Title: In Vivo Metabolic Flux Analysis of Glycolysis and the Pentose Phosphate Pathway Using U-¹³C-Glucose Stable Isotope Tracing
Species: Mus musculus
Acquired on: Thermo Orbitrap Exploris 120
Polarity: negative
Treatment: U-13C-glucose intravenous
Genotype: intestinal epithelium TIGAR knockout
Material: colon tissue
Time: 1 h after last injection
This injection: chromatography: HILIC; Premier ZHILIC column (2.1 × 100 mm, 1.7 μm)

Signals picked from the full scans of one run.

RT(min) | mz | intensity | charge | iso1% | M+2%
1.31 | 401.0827 | 8.2e5 | 1 | 18 | -
1.31 | 342.9874 | 6.2e5 | 1 | 12 | 8
1.31 | 151.0264 | 2.5e5 | 1 | 16 | -
1.31 | 192.0666 | 2.4e5 | - | - | -
1.31 | 177.0340 | 1.2e6 | 1 | 7 | 6
1.31 | 197.0229 | 1.1e6 | - | - | -
1.31 | 117.9287 | 2.5e5 | - | - | -
1.32 | 92.0254 | 9.8e5 | 1 | 4 | -
1.32 | 379.1007 | 6.3e5 | 1 | 23 | -
1.32 | 217.0217 | 1.9e6 | - | - | -
1.33 | 146.9660 | 5.5e5 | - | - | -
1.33 | 136.0283 | 5.3e5 | 1 | 8 | -
1.33 | 309.0257 | 1.2e6 | 1 | 14 | -
1.33 | 326.9895 | 4.0e5 | 1 | 14 | 45
1.33 | 327.9874 | 3.1e5 | - | - | -
1.33 | 192.9898 | 2.7e5 | - | - | -
1.33 | 235.9827 | 2.3e5 | - | - | -
1.33 | 196.0087 | 2.0e5 | - | - | -
1.34 | 234.9565 | 2.0e6 | 1 | 5 | 3
1.34 | 220.0088 | 1.2e6 | 1 | 5 | -
1.34 | 232.9993 | 3.9e5 | - | - | -
1.34 | 369.0378 | 3.5e5 | 1 | 18 | -
1.34 | 218.0225 | 2.6e5 | 1 | 15 | -
1.34 | 121.0296 | 2.5e5 | - | - | -
1.34 | 112.0517 | 1.0e6 | 1 | 4 | -
1.34 | 146.9660 | 6.4e5 | - | - | -
1.34 | 391.0158 | 2.4e5 | 1 | 25 | 29
1.36 | 294.0551 | 4.6e5 | 1 | 8 | -
1.36 | 200.0565 | 2.8e5 | - | - | -
1.36 | 299.0249 | 3.6e5 | - | - | -
1.36 | 250.9721 | 3.4e5 | - | - | -
1.36 | 134.8947 | 3.3e5 | - | - | -
1.36 | 251.9699 | 3.0e5 | - | - | -
1.36 | 117.9287 | 2.3e5 | - | - | -
1.36 | 217.0343 | 2.1e5 | - | - | -
1.37 | 251.0787 | 4.0e5 | 1 | 13 | -
1.37 | 116.9286 | 2.0e6 | - | - | -
1.37 | 202.0722 | 3.2e5 | - | - | -
1.38 | 154.9474 | 1.1e6 | - | - | -
1.38 | 172.9580 | 7.4e5 | 1 | 3 | 8
1.38 | 194.9059 | 2.9e5 | - | - | -
1.38 | 196.9944 | 3.8e5 | - | - | -
1.38 | 254.9485 | 2.7e5 | - | - | -
1.38 | 232.9248 | 2.3e5 | - | - | -
1.39 | 201.0255 | 2.0e6 | - | - | -
1.39 | 110.9758 | 1.6e6 | - | - | -
1.39 | 217.0031 | 1.4e6 | - | - | -
1.39 | 141.0170 | 6.5e5 | - | - | -
1.39 | 236.9923 | 3.4e5 | 1 | 13 | 17
1.40 | 110.9758 | 1.9e6 | 1 | 1 | 5
1.43 | 131.0714 | 3.3e5 | 1 | 11 | -
1.43 | 245.0779 | 2.3e5 | - | - | -
1.44 | 146.9660 | 8.1e5 | - | - | -
1.44 | 85.0043 | 4.3e5 | - | - | -
1.44 | 117.0557 | 2.6e5 | - | - | -
1.45 | 168.9894 | 2.9e5 | - | - | -
1.45 | 141.0170 | 5.8e5 | - | - | -
1.47 | 117.0558 | 4.0e5 | 1 | 6 | -
1.47 | 99.0088 | 4.7e5 | - | - | -
1.48 | 168.9894 | 2.9e5 | 1 | 4 | -
1.49 | 217.0030 | 1.7e6 | - | - | -
1.50 | 112.9879 | 2.6e5 | - | - | -
1.50 | 173.0092 | 1.2e6 | - | - | -
1.50 | 226.9964 | 1.1e6 | 1 | 7 | 33
1.50 | 99.0088 | 7.3e5 | 1 | 5 | -
1.50 | 290.9451 | 6.3e5 | 1 | 5 | 4
1.50 | 85.0043 | 5.8e5 | - | - | -
1.50 | 129.0194 | 5.0e5 | - | - | -
1.50 | 112.0517 | 2.8e5 | - | - | -
1.50 | 191.0197 | 2.1e5 | 1 | 9 | -
1.50 | 142.9986 | 1.0e6 | 1 | 7 | -
1.52 | 236.0048 | 7.0e5 | 1 | 8 | -
1.52 | 168.9893 | 2.6e5 | - | - | -
1.52 | 225.9266 | 1.5e6 | - | - | -
1.52 | 206.9745 | 6.4e5 | - | - | -
1.52 | 152.9114 | 4.8e5 | - | - | -
1.53 | 334.9780 | 7.2e5 | 1 | 10 | 37
1.53 | 197.9064 | 6.3e5 | 1 | 10 | 54
1.53 | 335.9758 | 2.0e5 | - | - | -
1.53 | 152.9114 | 1.3e6 | - | - | -
1.53 | 206.9745 | 7.4e5 | - | - | -
1.53 | 249.8920 | 3.4e5 | - | - | -
1.53 | 217.8782 | 3.2e5 | - | - | -
1.54 | 247.8923 | 1.2e6 | - | - | -
1.54 | 202.0788 | 5.6e5 | 1 | 14 | -
1.54 | 106.9185 | 4.2e5 | - | - | -
1.54 | 222.9521 | 4.0e5 | - | - | -
1.54 | 112.0517 | 3.9e5 | - | - | -
1.54 | 161.9136 | 2.8e5 | - | - | -
1.54 | 203.0866 | 2.5e5 | - | - | -
1.54 | 216.8803 | 2.5e5 | - | - | -
1.54 | 146.9660 | 1.6e6 | - | - | -
1.54 | 171.8853 | 5.4e5 | - | - | -
1.54 | 254.0154 | 1.6e6 | 1 | 8 | 3
1.54 | 236.0048 | 7.5e5 | - | - | -
1.54 | 168.9893 | 2.9e5 | - | - | -
1.54 | 219.9775 | 2.3e5 | - | - | -
1.54 | 204.0000 | 2.2e5 | 1 | 17 | 18
1.56 | 173.0091 | 1.1e6 | - | - | -
1.56 | 226.9964 | 1.1e6 | - | - | -
1.56 | 99.0088 | 8.6e5 | - | - | -
1.56 | 141.0170 | 4.2e5 | - | - | -
1.56 | 168.9894 | 2.6e5 | - | - | -
1.57 | 142.9986 | 1.1e6 | - | - | -
1.57 | 112.9878 | 2.8e5 | 1 | 6 | -
1.58 | 290.9450 | 6.3e5 | 1 | 5 | 4
1.58 | 111.0088 | 3.1e5 | 1 | 6 | -
1.58 | 208.9859 | 2.0e5 | 1 | 9 | -
1.58 | 226.9964 | 1.2e6 | 1 | 7 | 34
1.58 | 99.0088 | 9.2e5 | 1 | 8 | -
1.58 | 191.0197 | 2.5e5 | - | - | -
1.58 | 87.0087 | 2.2e5 | - | - | -
1.59 | 100.0040 | 5.0e5 | - | - | -
1.59 | 71.0139 | 3.0e5 | - | - | -
1.59 | 112.9879 | 2.8e5 | 1 | 6 | -
1.59 | 89.0244 | 3.8e5 | 1 | 5 | -
1.60 | 73.0295 | 2.1e5 | - | - | -
1.60 | 72.9931 | 1.3e6 | - | - | -
1.62 | 112.0517 | 2.9e5 | - | - | -
1.63 | 256.0286 | 5.5e5 | 1 | 11 | 5
1.63 | 168.9894 | 2.5e5 | - | - | -
1.63 | 236.9713 | 2.8e5 | - | - | -
1.64 | 141.0170 | 5.6e5 | - | - | -
1.64 | 112.0517 | 2.8e5 | - | - | -
1.64 | 172.9579 | 2.1e5 | - | - | -
1.65 | 142.9986 | 7.9e5 | - | - | -
1.65 | 234.9758 | 7.1e5 | - | - | -
1.65 | 112.9881 | 2.1e5 | - | - | -
1.65 | 116.9286 | 9.0e5 | - | - | -
1.66 | 217.0030 | 1.8e6 | - | - | -
1.66 | 359.0147 | 2.1e5 | - | - | -
1.66 | 154.9474 | 3.3e5 | - | - | -
1.67 | 85.0043 | 4.7e5 | - | - | -
1.67 | 236.9923 | 2.1e5 | 1 | 15 | 18
1.67 | 172.9579 | 2.4e5 | - | - | -
1.68 | 203.0231 | 3.9e5 | - | - | -
1.69 | 180.0336 | 2.7e5 | 1 | 13 | 5
1.70 | 138.0032 | 4.3e5 | - | - | -
1.71 | 165.0140 | 6.1e5 | - | - | -
1.71 | 247.9959 | 1.3e6 | 1 | 4 | 6
1.71 | 134.8947 | 4.8e5 | - | - | -
1.72 | 349.0257 | 1.7e6 | 1 | 8 | 9
1.72 | 546.9892 | 1.4e6 | 1 | 35 | 47
1.72 | 419.9379 | 1.1e6 | - | - | -
1.72 | 445.9592 | 9.2e5 | - | - | -
1.72 | 418.9403 | 7.2e5 | - | - | -
1.72 | 164.0216 | 6.6e5 | 1 | 14 | -
1.72 | 420.9359 | 5.1e5 | - | - | -
1.72 | 447.9546 | 4.0e5 | - | - | -
1.72 | 291.8893 | 3.9e5 | - | - | -
1.72 | 305.0300 | 2.6e5 | 1 | 12 | -
1.72 | 293.8863 | 2.3e5 | - | - | -
1.72 | 80.9652 | 1.0e6 | - | - | -
1.72 | 364.9997 | 5.0e5 | 1 | 9 | 13
1.72 | 85.0043 | 4.9e5 | - | - | -
1.72 | 421.9346 | 4.6e5 | - | - | -
1.72 | 321.0075 | 2.5e5 | - | - | -
1.72 | 79.9573 | 2.5e5 | - | - | -
1.72 | 513.0391 | 2.0e5 | 1 | 28 | 23
1.73 | 152.0295 | 5.7e5 | - | - | -
1.74 | 112.0517 | 3.6e5 | - | - | -
1.75 | 146.9660 | 4.0e5 | - | - | -
1.75 | 337.0337 | 4.0e5 | 1 | 11 | -
1.76 | 250.9514 | 1.8e6 | 1 | 6 | 3
1.76 | 116.9286 | 9.5e5 | - | - | -
1.76 | 158.9391 | 2.7e5 | - | - | -
1.76 | 152.0232 | 7.4e5 | 1 | 8 | -
1.76 | 99.0088 | 3.6e5 | - | - | -
1.76 | 385.0501 | 2.4e5 | 1 | 24 | 22
1.77 | 341.0154 | 7.6e5 | 1 | 12 | 7
1.77 | 293.0378 | 3.0e5 | 1 | 8 | 16
1.77 | 401.0276 | 2.3e5 | 1 | 15 | -
1.77 | 251.9515 | 2.2e5 | 1 | 16 | -
1.77 | 236.0039 | 1.1e6 | 1 | 6 | -
1.77 | 309.0154 | 2.9e5 | 1 | 13 | -
1.77 | 150.0184 | 2.6e5 | - | - | -
1.78 | 146.9660 | 4.4e5 | - | - | -
1.78 | 129.0194 | 2.1e5 | - | - | -
1.78 | 85.0043 | 1.0e6 | - | - | -
1.79 | 441.0889 | 3.8e5 | 1 | 18 | -
1.79 | 457.0629 | 2.7e5 | 1 | 22 | -
1.80 | 108.0204 | 8.4e5 | - | - | -
1.81 | 283.0684 | 1.2e6 | 1 | 16 | 4
1.81 | 87.0087 | 4.7e5 | - | - | -
1.81 | 249.0075 | 2.6e5 | - | - | -
1.81 | 173.0092 | 6.3e5 | - | - | -
1.81 | 349.0765 | 6.3e5 | 1 | 16 | -
1.81 | 409.0851 | 4.7e5 | - | - | -
1.81 | 425.0627 | 3.1e5 | - | - | -
1.82 | 90.0188 | 3.8e5 | - | - | -
1.82 | 325.0322 | 3.0e5 | - | - | -
1.82 | 633.1221 | 2.7e5 | - | - | -
1.82 | 116.9286 | 9.2e5 | - | - | -
1.82 | 99.0088 | 4.5e5 | - | - | -
1.82 | 129.0194 | 2.4e5 | - | - | -
1.82 | 352.0510 | 1.2e6 | - | - | -
1.82 | 270.0836 | 5.8e5 | - | - | -
1.82 | 272.0902 | 4.6e5 | 1 | 15 | -
1.82 | 841.1884 | 3.6e5 | - | - | -
1.82 | 271.0870 | 3.3e5 | - | - | -
1.82 | 203.0866 | 3.3e5 | - | - | -
1.82 | 645.1395 | 2.9e5 | - | - | -
1.82 | 168.9894 | 2.8e5 | - | - | -
1.82 | 592.0716 | 2.6e5 | 1 | 37 | -
1.83 | 135.0312 | 9.9e5 | 1 | 6 | -
1.83 | 268.0708 | 8.5e5 | - | - | -
1.83 | 202.0788 | 6.1e5 | 1 | 15 | -
1.83 | 803.2351 | 5.4e5 | 1 | 50 | 18
1.83 | 303.0502 | 3.5e5 | 1 | 15 | 33
1.83 | 825.2171 | 3.5e5 | 1 | 31 | 21
1.83 | 366.9987 | 2.9e5 | - | - | -
1.83 | 825.2037 | 2.3e5 | 1 | 58 | 31
1.83 | 87.0087 | 1.5e6 | - | - | -
1.83 | 330.0692 | 9.8e5 | 1 | 13 | -
1.83 | 368.0249 | 5.6e5 | 1 | 17 | 8
1.83 | 617.1447 | 3.9e5 | 1 | 45 | 14
1.83 | 863.1733 | 3.7e5 | 1 | 42 | 14
1.83 | 847.1990 | 3.2e5 | 1 | 35 | -
1.83 | 145.0143 | 2.6e5 | - | - | -
1.84 | 116.9286 | 1.0e6 | - | - | -
1.84 | 90.0188 | 5.1e5 | - | - | -
1.84 | 393.0454 | 2.3e5 | 1 | 26 | -
1.84 | 112.9881 | 2.1e5 | - | - | -
1.84 | 377.0714 | 5.1e5 | 1 | 29 | -
1.85 | 365.0504 | 2.1e5 | 1 | 24 | -
1.85 | 173.0092 | 6.0e5 | - | - | -
1.85 | 134.0473 | 2.1e5 | - | - | -
1.88 | 85.0043 | 5.0e5 | - | - | -
1.88 | 134.8947 | 2.6e5 | - | - | -
1.91 | 85.0043 | 4.3e5 | - | - | -
1.91 | 146.9660 | 9.1e5 | - | - | -
1.91 | 359.0147 | 2.2e5 | 1 | 16 | 13
1.92 | 141.0170 | 5.6e5 | - | - | -
1.93 | 147.0451 | 2.2e5 | - | - | -
1.94 | 168.9894 | 2.2e5 | - | - | -
1.94 | 165.0750 | 3.2e5 | - | - | -
1.96 | 112.0517 | 3.0e5 | - | - | -
1.96 | 249.0493 | 3.4e5 | - | - | -
1.96 | 158.9391 | 2.6e5 | - | - | -
1.97 | 306.0834 | 9.7e5 | - | - | -
1.97 | 246.0748 | 6.1e5 | 1 | 13 | -
1.97 | 411.1412 | 3.7e5 | 1 | 28 | 11
1.97 | 388.0865 | 2.1e5 | - | - | -
1.97 | 147.0452 | 1.3e6 | 1 | 10 | -
1.97 | 322.0610 | 4.4e5 | 1 | 15 | -
1.97 | 351.1326 | 3.4e5 | 1 | 21 | -
1.98 | 142.9986 | 3.7e5 | - | - | -
1.99 | 134.8947 | 5.1e5 | - | - | -
1.99 | 249.0075 | 3.0e5 | 1 | 9 | -
2.00 | 150.0422 | 3.6e5 | 1 | 6 | -
2.01 | 116.9286 | 8.1e5 | - | - | -
2.01 | 173.0092 | 4.0e5 | - | - | -
2.01 | 142.9986 | 3.8e5 | - | - | -
2.03 | 194.9059 | 4.2e5 | - | - | -
2.03 | 168.9894 | 2.0e5 | - | - | -
2.04 | 142.9986 | 3.5e5 | - | - | -
2.04 | 170.8333 | 3.2e5 | 1 | 7 | 49
2.04 | 158.9391 | 2.6e5 | - | - | -
2.04 | 168.8363 | 2.2e5 | - | - | -
2.04 | 209.9490 | 2.1e5 | 1 | 15 | 16
2.06 | 117.0194 | 2.6e5 | - | - | -
2.06 | 221.0304 | 2.3e5 | - | - | -
2.07 | 141.0170 | 6.6e5 | - | - | -
2.07 | 112.0517 | 2.8e5 | - | - | -
2.07 | 168.9893 | 2.0e5 | - | - | -
2.08 | 173.0091 | 7.8e5 | - | - | -
2.08 | 154.9474 | 3.7e5 | - | - | -
2.08 | 172.9579 | 2.8e5 | - | - | -
2.08 | 147.0452 | 3.2e5 | - | - | -
2.09 | 103.0401 | 1.7e6 | 1 | 5 | -
2.09 | 99.0088 | 5.4e5 | 1 | 4 | -
2.09 | 196.9943 | 2.8e5 | - | - | -
2.09 | 89.0244 | 7.8e5 | 1 | 8 | -
2.09 | 129.0194 | 4.2e5 | - | - | -
2.09 | 398.2660 | 4.0e5 | 1 | 23 | -
2.09 | 73.0295 | 2.7e5 | - | - | -
2.10 | 293.2083 | 6.3e5 | 1 | 18 | -
2.10 | 296.1827 | 5.5e5 | 1 | 12 | -
2.10 | 304.1038 | 5.4e5 | 1 | 18 | -
2.10 | 190.0357 | 3.7e5 | - | - | -
2.10 | 147.0299 | 2.1e5 | - | - | -
2.10 | 102.0197 | 2.1e5 | - | - | -
2.10 | 283.1640 | 1.8e6 | 1 | 15 | -
2.10 | 299.1379 | 5.4e5 | 1 | 14 | 7
2.10 | 215.0650 | 4.7e5 | 1 | 7 | -
2.10 | 222.1347 | 3.4e5 | 1 | 18 | -
2.10 | 293.1757 | 3.1e5 | - | - | -
2.10 | 112.9881 | 3.1e5 | - | - | -
2.10 | 228.0644 | 2.7e5 | - | - | -
2.10 | 242.1035 | 2.4e5 | 1 | 17 | -
2.10 | 449.1938 | 2.1e5 | - | - | -
2.10 | 272.0990 | 1.9e6 | 1 | 6 | 14
2.10 | 142.9986 | 1.4e6 | 1 | 6 | -
2.10 | 212.0904 | 1.3e6 | 1 | 8 | -
2.10 | 288.0766 | 8.4e5 | - | - | -
2.10 | 173.0092 | 8.2e5 | 1 | 8 | -
2.10 | 343.1724 | 8.0e5 | 1 | 17 | 17
2.10 | 231.1350 | 6.2e5 | 1 | 15 | -
2.10 | 129.0194 | 4.5e5 | 1 | 8 | -
2.10 | 378.1205 | 4.2e5 | 1 | 15 | -
2.10 | 307.0472 | 3.9e5 | 1 | 14 | -
2.10 | 203.0866 | 3.9e5 | - | - | -
2.10 | 359.1500 | 3.1e5 | 1 | 18 | -
2.10 | 112.0517 | 3.1e5 | - | - | -
2.10 | 71.0139 | 3.0e5 | - | - | -
2.10 | 111.0088 | 2.7e5 | - | - | -
2.10 | 377.1227 | 2.6e5 | - | - | -
2.11 | 202.0788 | 5.7e5 | 1 | 18 | -
2.11 | 297.1932 | 2.6e5 | 1 | 18 | -
2.11 | 103.0401 | 1.0e6 | - | - | -
2.11 | 85.0295 | 2.1e5 | - | - | -
2.12 | 209.1547 | 5.7e5 | 1 | 14 | -
2.12 | 89.0244 | 5.7e5 | - | - | -
2.12 | 134.0472 | 2.1e5 | - | - | -
2.12 | 153.0306 | 1.5e6 | 1 | 7 | -
2.12 | 253.1446 | 3.0e5 | 1 | 19 | -
2.12 | 183.0411 | 2.9e5 | 1 | 8 | -
2.12 | 112.9856 | 2.7e5 | - | - | -
2.13 | 85.0043 | 5.9e5 | - | - | -
2.14 | 354.1021 | 2.5e5 | - | - | -
2.15 | 173.0092 | 7.0e5 | - | - | -
2.15 | 228.9935 | 2.5e5 | - | - | -
2.15 | 163.0612 | 1.1e6 | 1 | 9 | -
2.15 | 223.0823 | 7.0e5 | 1 | 11 | -
2.15 | 199.0379 | 3.3e5 | - | - | -
2.15 | 217.0030 | 1.6e6 | - | - | -
2.15 | 189.0339 | 3.9e5 | - | - | -
2.16 | 166.0180 | 5.6e5 | 1 | 4 | 5
2.16 | 262.9865 | 2.2e5 | - | - | -
2.17 | 189.0340 | 4.7e5 | 1 | 3 | 6
2.18 | 155.0462 | 3.6e5 | 1 | 7 | -
2.18 | 144.8664 | 2.2e5 | - | - | -
2.19 | 120.0316 | 2.1e5 | - | - | -
2.19 | 146.9660 | 1.3e6 | - | - | -
2.19 | 209.9491 | 5.2e5 | 1 | 15 | 15
2.19 | 170.8333 | 4.6e5 | 1 | 7 | 50
2.19 | 163.8403 | 3.5e5 | - | - | -
2.19 | 165.8373 | 3.4e5 | - | - | -
2.19 | 190.8593 | 2.8e5 | - | - | -
2.20 | 142.9986 | 4.6e5 | - | - | -
2.20 | 144.8664 | 3.4e5 | - | - | -
2.20 | 254.0154 | 3.3e5 | - | - | -
2.20 | 146.8634 | 2.3e5 | - | - | -
2.21 | 168.8363 | 3.0e5 | - | - | -
2.21 | 112.0517 | 2.8e5 | - | - | -
2.22 | 243.0180 | 5.1e5 | 1 | 7 | -
2.22 | 132.0125 | 4.8e5 | 1 | 4 | 5
2.23 | 242.0783 | 1.2e6 | 1 | 11 | -
2.23 | 190.0180 | 3.9e5 | - | - | -
2.23 | 112.0404 | 2.9e5 | 1 | 12 | 8
2.23 | 109.0408 | 2.3e5 | - | - | -
2.23 | 274.0242 | 2.8e5 | 1 | 12 | -
2.25 | 116.9286 | 8.3e5 | - | - | -
2.25 | 158.9391 | 2.7e5 | - | - | -
2.25 | 112.0516 | 2.7e5 | - | - | -
2.27 | 250.9956 | 3.6e5 | 1 | 6 | -
2.28 | 134.8947 | 7.9e5 | - | - | -
2.28 | 212.0904 | 3.4e5 | - | - | -
2.29 | 345.0940 | 3.0e5 | 1 | 17 | 20
2.29 | 196.0285 | 2.7e5 | - | - | -
2.29 | 285.0855 | 2.6e5 | 1 | 14 | -
2.29 | 241.0385 | 2.6e5 | 1 | 15 | -
2.29 | 272.0990 | 1.0e6 | 1 | 6 | 17
2.29 | 416.1677 | 2.8e5 | 1 | 24 | 16
2.29 | 343.1724 | 2.8e5 | 1 | 18 | 16
2.29 | 112.0517 | 3.1e5 | - | - | -
2.30 | 288.0766 | 3.2e5 | - | - | -
2.30 | 85.0043 | 5.6e5 | - | - | -
2.31 | 116.9286 | 1.0e6 | - | - | -
2.31 | 196.0285 | 6.3e5 | 1 | 9 | 5
2.33 | 97.0044 | 5.9e5 | 1 | 4 | -
2.33 | 114.0309 | 6.2e5 | - | - | -
2.33 | 71.0139 | 4.9e5 | 1 | 4 | -
2.34 | 217.0354 | 5.4e5 | 1 | 12 | -
2.34 | 111.0200 | 3.1e5 | - | - | -
2.34 | 175.0248 | 2.9e5 | - | - | -
2.37 | 127.9990 | 2.1e5 | - | - | -
2.38 | 141.0170 | 6.7e5 | - | - | -
2.38 | 256.0594 | 3.2e5 | 1 | 26 | 32
2.39 | 283.0286 | 2.5e5 | - | - | -
2.39 | 217.0031 | 1.4e6 | - | - | -
2.39 | 194.9059 | 4.0e5 | - | - | -
2.40 | 129.0194 | 6.2e5 | - | - | -
2.40 | 119.9470 | 2.7e5 | - | - | -
2.40 | 146.9660 | 8.7e5 | - | - | -
2.40 | 203.0231 | 7.3e5 | - | - | -
2.40 | 359.0147 | 2.6e5 | - | - | -
2.40 | 379.0039 | 2.3e5 | 1 | 34 | -
2.41 | 129.0194 | 1.9e6 | - | - | -
2.42 | 170.8333 | 3.8e5 | 1 | 8 | -
2.43 | 217.0031 | 1.5e6 | - | - | -
2.43 | 142.9986 | 2.9e5 | - | - | -
2.43 | 85.0295 | 9.2e5 | 1 | 5 | -
2.43 | 99.0088 | 5.0e5 | - | - | -
2.44 | 235.9737 | 5.9e5 | - | - | -
2.44 | 273.9423 | 2.6e5 | - | - | -
2.44 | 337.0405 | 2.9e5 | 1 | 11 | -
2.45 | 294.9935 | 3.6e5 | - | - | -
2.45 | 145.0507 | 3.4e5 | - | - | -
2.45 | 85.0295 | 1.1e6 | 1 | 4 | -
